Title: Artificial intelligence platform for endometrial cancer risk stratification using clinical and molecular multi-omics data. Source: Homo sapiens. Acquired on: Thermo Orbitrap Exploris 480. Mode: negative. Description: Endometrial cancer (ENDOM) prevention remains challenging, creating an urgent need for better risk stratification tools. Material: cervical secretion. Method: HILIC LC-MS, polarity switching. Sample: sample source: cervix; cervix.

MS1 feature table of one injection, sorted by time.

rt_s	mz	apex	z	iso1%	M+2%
182	472.247	3.7e5	-	-	-
182	757.551	3.2e5	-	-	-
182	312.172	3.0e5	-	-	-
182	197.093	2.0e5	-	-	-
182	134.041	1.8e5	-	-	-
182	298.972	1.8e5	-	-	-
182	96.020	1.6e5	-	-	-
182	296.125	1.2e5	-	-	-
183	72.993	5.0e5	-	-	-
183	115.015	4.2e5	-	-	-
183	552.273	3.8e5	-	-	-
183	112.004	3.5e5	-	-	-
183	127.051	2.4e5	-	-	-
183	387.149	2.1e5	-	-	-
183	480.310	1.8e5	-	-	-
183	559.398	1.8e5	-	-	-
183	478.294	1.5e5	-	-	-
183	528.274	1.7e6	1	29	-
183	116.973	1.2e6	-	-	-
183	239.016	5.1e5	-	-	-
183	112.041	3.7e5	-	-	-
183	200.093	3.6e5	-	-	-
183	95.976	3.3e5	-	-	-
183	303.233	2.3e5	-	-	-
183	209.032	2.0e5	-	-	-
183	133.014	1.7e5	-	-	-
183	169.062	1.5e5	-	-	-
183	324.085	1.4e5	-	-	-
183	275.077	1.3e5	-	-	-
184	435.135	3.9e5	-	-	-
184	254.623	3.5e5	-	-	-
184	382.178	3.5e5	-	-	-
184	301.218	3.5e5	-	-	-
184	99.008	3.1e5	-	-	-
184	269.249	2.6e5	-	-	-
184	159.103	1.7e5	-	-	-
184	226.120	1.3e5	-	-	-
185	167.021	6.1e5	-	-	-
185	311.223	4.9e5	-	-	-
185	100.004	4.3e5	-	-	-
185	126.905	3.8e5	-	-	-
185	99.020	3.0e5	-	-	-
185	365.227	2.8e5	-	-	-
185	582.228	2.8e5	-	-	-
185	530.289	2.4e5	-	-	-
185	242.000	1.7e5	-	-	-
185	179.108	1.5e5	-	-	-
185	145.051	1.3e5	-	-	-
185	901.544	1.2e5	-	-	-
185	215.002	1.2e5	-	-	-
185	481.354	1.2e5	-	-	-
185	506.289	1.6e6	1	24	-
185	277.156	1.1e6	-	-	-
185	199.059	5.1e5	-	-	-
185	248.080	3.3e5	-	-	-
185	492.346	2.8e5	-	-	-
185	426.034	1.7e5	-	-	-
185	157.981	1.6e5	-	-	-
185	247.059	1.6e5	-	-	-
185	510.253	1.4e5	-	-	-
185	182.094	1.4e5	-	-	-
185	489.359	1.4e5	-	-	-
186	368.075	5.3e5	-	-	-
186	258.125	4.1e5	-	-	-
186	481.281	4.0e5	-	-	-
186	260.067	3.1e5	-	-	-
186	350.151	2.9e5	-	-	-
186	206.082	2.5e5	-	-	-
186	175.014	2.0e5	-	-	-
186	284.112	2.0e5	-	-	-
186	385.140	1.8e5	-	-	-
186	257.078	1.7e5	-	-	-
186	204.053	1.7e5	-	-	-
186	338.240	1.6e5	-	-	-
186	239.004	1.5e5	-	-	-
186	284.126	1.3e5	-	-	-
186	333.205	1.2e5	-	-	-
187	581.224	9.1e5	-	-	-
187	74.025	5.1e5	-	-	-
187	297.244	1.8e5	-	-	-
187	112.955	1.2e5	-	-	-
187	75.009	1.3e6	-	-	-
187	504.274	1.1e6	1	21	-
187	227.202	5.6e5	-	-	-
187	171.103	3.4e5	-	-	-
187	365.268	2.5e5	-	-	-
187	257.240	1.7e5	-	-	-
187	385.172	1.5e5	-	-	-
188	166.994	9.9e5	1	15	-
188	406.264	3.2e5	-	-	-
188	452.279	2.2e5	-	-	-
189	216.034	5.4e5	-	-	-
189	155.984	5.0e5	-	-	-
189	342.240	4.3e5	-	-	-
189	355.224	3.9e5	-	-	-
189	162.031	2.2e5	-	-	-
189	146.983	1.8e5	-	-	-
189	280.979	1.3e5	-	-	-
189	257.114	1.2e5	-	-	-
189	210.044	1.2e5	-	-	-
189	144.046	7.9e5	-	-	-
189	607.370	5.8e5	1	38	-
189	327.108	4.0e5	-	-	-
189	158.061	2.6e5	-	-	-
189	152.035	1.9e5	-	-	-
189	353.233	1.5e5	-	-	-
189	173.046	1.5e5	-	-	-
190	188.035	1.3e6	1	13	-
190	273.007	2.6e5	-	-	-
190	339.059	2.4e5	-	-	-
190	201.958	1.7e5	-	-	-
190	196.029	1.5e5	-	-	-
190	391.174	1.5e5	-	-	-
190	911.564	1.3e5	-	-	-
191	206.025	4.2e5	-	-	-
191	261.061	3.9e5	-	-	-
191	112.999	3.3e5	-	-	-
191	490.331	3.2e5	-	-	-
191	592.365	2.6e5	2	48	-
191	193.002	2.3e5	-	-	-
191	161.036	2.2e5	-	-	-
191	370.137	2.1e5	-	-	-
191	250.058	1.7e5	-	-	-
191	375.179	1.3e5	-	-	-
191	104.043	1.4e6	-	-	-
191	333.082	2.6e5	-	-	-
191	159.030	1.9e5	-	-	-
191	147.045	1.7e5	-	-	-
191	309.038	1.6e5	-	-	-
191	187.098	1.6e5	-	-	-
191	172.098	1.2e5	-	-	-
192	160.999	8.9e5	-	-	-
192	283.066	4.7e5	-	-	-
192	561.380	2.7e5	-	-	-
192	166.984	2.6e5	-	-	-
192	321.043	2.2e5	-	-	-
192	130.015	2.2e5	-	-	-
192	347.183	2.1e5	-	-	-
192	140.010	1.8e5	-	-	-
192	315.175	1.8e5	-	-	-
192	240.125	1.3e5	-	-	-
193	185.043	1.8e6	-	-	-
193	229.070	1.0e6	-	-	-
193	224.054	9.6e5	-	-	-
193	220.065	8.6e5	-	-	-
193	239.034	7.6e5	-	-	-
193	162.996	3.3e5	-	-	-
193	215.054	2.8e5	-	-	-
193	177.041	2.6e5	-	-	-
193	309.207	2.4e5	-	-	-
193	295.113	2.4e5	-	-	-
193	126.996	2.3e5	-	-	-
193	278.051	2.2e5	-	-	-
193	608.356	2.2e5	-	-	-
193	615.315	1.7e5	-	-	-
193	279.029	1.5e5	-	-	-
193	403.046	1.4e5	-	-	-
193	315.058	1.3e5	-	-	-
193	120.020	1.1e5	-	-	-
193	114.031	1.1e6	-	-	-
193	552.274	7.7e5	1	30	-
193	465.320	7.1e5	-	-	-
193	556.305	5.3e5	1	33	-
193	188.018	5.2e5	-	-	-
193	214.996	5.0e5	-	-	-
193	111.031	4.9e5	-	-	-
193	201.113	4.6e5	-	-	-
193	83.025	4.3e5	-	-	-
193	171.028	3.0e5	-	-	-
193	554.289	2.9e5	-	-	-
193	105.044	2.4e5	-	-	-
193	807.503	2.3e5	-	-	-
193	532.305	2.2e5	-	-	-
193	522.274	2.2e5	-	-	-
193	795.639	2.1e5	-	-	-
193	337.063	2.0e5	-	-	-
193	262.130	1.7e5	-	-	-
193	229.999	1.5e5	-	-	-
193	217.098	1.4e5	-	-	-
194	124.007	1.6e6	-	-	-
194	261.135	4.8e5	-	-	-
194	163.040	4.4e5	-	-	-
194	239.041	4.2e5	-	-	-
194	239.009	3.9e5	-	-	-
194	216.993	2.0e5	-	-	-
194	143.108	1.6e5	-	-	-
194	99.957	1.2e5	-	-	-
195	97.004	1.1e6	-	-	-
195	361.236	4.3e5	-	-	-
195	579.339	3.2e5	-	-	-
195	303.233	2.8e5	-	-	-
195	185.963	2.4e5	-	-	-
195	285.036	2.1e5	-	-	-
195	610.277	2.0e5	-	-	-
195	266.028	1.9e5	-	-	-
195	564.248	1.7e5	-	-	-
195	256.961	1.7e5	-	-	-
195	307.080	1.6e5	-	-	-
195	186.047	1.6e5	-	-	-
195	130.051	1.5e5	-	-	-
